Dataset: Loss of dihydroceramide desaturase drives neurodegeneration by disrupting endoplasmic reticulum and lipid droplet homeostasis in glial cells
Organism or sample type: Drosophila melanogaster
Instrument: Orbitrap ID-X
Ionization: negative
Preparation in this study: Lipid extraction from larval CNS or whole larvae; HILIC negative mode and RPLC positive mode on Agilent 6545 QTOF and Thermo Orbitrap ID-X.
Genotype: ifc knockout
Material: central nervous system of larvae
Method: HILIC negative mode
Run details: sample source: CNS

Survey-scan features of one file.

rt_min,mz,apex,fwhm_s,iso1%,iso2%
4.78,125.036,4.3e3,17,-,-
4.78,110.025,4.2e3,15,-,-
4.78,143.108,3.9e3,45,-,-
4.78,111.056,3.4e3,30,-,-
4.78,277.130,3.2e3,22,-,-
4.78,211.084,3.0e3,7,-,-
4.78,153.030,2.7e3,22,-,-
4.78,122.025,2.7e3,32,-,-
4.78,112.040,2.6e3,9,-,-
4.78,158.082,2.6e3,34,-,-
4.78,158.047,2.3e3,64,-,-
4.78,131.046,2.2e3,17,-,-
4.78,174.040,2.0e3,24,-,-
4.78,174.067,1.8e3,17,-,-
4.78,134.072,1.8e3,64,-,-
4.81,367.105,2.2e4,9,8,-
4.81,101.024,1.6e4,17,-,-
4.81,143.035,1.5e4,17,-,-
4.81,113.024,1.4e4,13,-,-
4.81,71.014,1.1e4,13,-,-
4.81,161.045,9.5e3,15,-,-
4.81,215.033,9.2e3,11,-,-
4.81,89.024,6.4e3,102,-,-
4.81,102.020,5.0e3,26,-,-
4.81,174.957,4.7e3,39,-,-
4.81,75.009,4.7e3,66,-,-
4.81,137.035,4.4e3,19,-,-
4.81,162.031,4.4e3,30,-,-
4.81,142.041,4.2e3,28,-,-
4.81,366.109,4.1e3,9,-,-
4.81,119.035,3.7e3,7,-,-
4.81,282.034,3.2e3,15,-,-
4.81,360.011,3.2e3,13,-,-
4.81,391.572,3.0e3,9,-,-
4.81,117.046,3.0e3,11,-,-
4.81,122.036,2.8e3,83,-,-
4.81,86.025,2.8e3,30,-,-
4.81,101.023,2.7e3,17,-,-
4.81,132.030,2.7e3,23,-,-
4.81,71.013,2.5e3,13,-,-
4.81,100.040,2.5e3,21,-,-
4.81,94.030,2.2e3,21,-,-
4.81,125.024,2.1e3,13,-,-
4.81,120.020,1.9e3,52,-,-
4.84,283.030,1.5e4,13,-,-
4.84,361.007,1.4e4,13,-,-
4.84,131.035,6.1e3,15,-,-
4.84,122.907,5.5e3,7,-,-
4.84,142.051,4.9e3,21,-,-
4.84,784.153,4.7e3,9,-,-
4.84,155.046,4.4e3,15,-,-
4.84,98.967,3.8e3,11,-,-
4.84,159.066,3.4e3,17,-,-
4.84,217.030,3.2e3,9,-,-
4.84,112.004,2.9e3,30,-,-
4.84,124.040,2.8e3,17,-,-
4.84,154.933,2.5e3,11,-,-
4.84,99.045,2.1e3,15,-,-
4.84,157.041,2.0e3,49,-,-
4.84,278.982,1.9e3,9,-,-
4.84,144.066,1.9e3,39,-,-
4.84,438.985,1.8e3,11,-,-
4.87,137.940,4.5e3,15,-,-
4.87,105.046,3.5e3,42,-,-
4.87,132.056,3.2e3,32,-,-
4.87,157.037,3.1e3,7,-,-
4.87,93.035,2.8e3,17,-,-
4.87,129.092,2.2e3,34,-,-
4.87,77.014,2.2e3,36,-,-
4.90,141.030,6.7e3,45,-,-
4.90,133.040,5.7e3,17,-,-
4.90,135.045,4.2e3,15,-,-
4.90,158.036,3.0e3,24,-,-
4.90,160.025,2.1e3,19,-,-
4.90,96.960,1.9e3,28,-,-
4.90,127.015,1.9e3,36,-,-
4.93,191.019,5.8e3,15,-,-
4.93,272.883,4.5e3,36,-,-
4.93,118.041,3.6e3,25,-,-
4.93,108.020,3.4e3,26,-,-
4.93,127.051,3.1e3,13,-,-
4.93,187.097,2.8e3,34,-,-
4.93,156.057,2.6e3,28,-,-
4.93,115.076,2.3e3,28,-,-
4.96,99.926,7.5e3,38,-,-
4.96,111.020,5.6e3,34,-,-
4.96,282.084,2.6e3,11,-,-
4.96,78.958,2.5e3,11,-,-
4.99,78.959,1.2e4,11,-,-
4.99,110.984,5.2e3,11,-,-
4.99,94.030,2.2e3,13,-,-
4.99,104.035,1.8e3,123,-,-
5.03,195.906,3.8e3,40,-,-
5.03,81.046,3.3e3,19,-,-
5.03,105.936,2.7e3,15,-,-
5.03,180.078,2.3e3,10,-,-
5.03,259.093,2.2e3,11,-,-
5.03,160.025,2.1e3,9,-,-
5.03,347.103,1.8e3,8,-,-
5.06,126.903,1.3e4,56,-,-
